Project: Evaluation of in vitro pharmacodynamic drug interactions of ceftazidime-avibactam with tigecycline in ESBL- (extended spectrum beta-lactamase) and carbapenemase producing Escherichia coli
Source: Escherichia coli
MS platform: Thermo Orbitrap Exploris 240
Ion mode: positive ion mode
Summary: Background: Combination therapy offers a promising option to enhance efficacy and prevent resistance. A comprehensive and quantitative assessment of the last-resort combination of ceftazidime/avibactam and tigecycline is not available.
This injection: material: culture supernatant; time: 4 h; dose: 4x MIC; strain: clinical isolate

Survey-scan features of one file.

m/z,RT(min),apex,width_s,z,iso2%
521.1728,3.04,1.0e6,10,1,-
209.1283,3.04,8.4e5,19,-,-
699.3910,3.04,8.2e5,22,-,-
320.1636,3.04,8.1e5,108,-,-
266.1508,3.04,4.9e5,12,-,-
635.4116,3.04,4.9e5,8,1,-
658.3793,3.04,4.9e5,8,-,-
285.1343,3.05,3.5e6,18,1,-
525.2702,3.05,2.3e6,16,-,-
622.3802,3.05,1.7e6,10,1,-
229.1472,3.05,1.1e6,28,-,-
265.1457,3.05,7.9e5,10,-,-
235.1440,3.05,7.0e5,10,-,-
735.3915,3.05,6.9e5,11,1,-
416.2153,3.05,6.3e5,11,-,-
265.1620,3.05,5.7e5,9,-,-
662.3320,3.05,5.4e5,7,-,-
624.3961,3.05,5.3e5,12,1,-
358.1428,3.05,5.1e5,20,-,-
189.1021,3.07,6.4e5,9,-,-
319.2054,3.09,5.0e5,38,-,-
526.2738,3.10,8.2e5,15,-,-
231.1641,3.10,6.1e5,7,-,-
556.3333,3.13,1.1e6,17,1,-
76.0392,3.13,5.4e5,46,-,-
453.2164,3.13,5.2e5,10,-,-
287.1711,3.15,4.0e6,9,1,-
396.1949,3.15,1.7e6,12,1,-
342.2132,3.15,1.1e6,14,1,-
104.0527,3.16,7.3e5,11,-,-
227.1251,3.18,4.9e5,11,-,-
104.0527,3.21,1.1e6,4,-,-
429.2817,3.21,9.6e5,14,-,-
84.0806,3.21,6.4e5,8,-,-
229.1643,3.21,5.3e5,35,-,-
654.3477,3.22,4.9e5,17,1,-
229.1478,3.27,1.1e6,13,-,-
362.2069,3.27,6.5e5,11,1,-
185.1283,3.29,1.2e6,17,1,-
362.1530,3.29,5.1e5,9,1,-
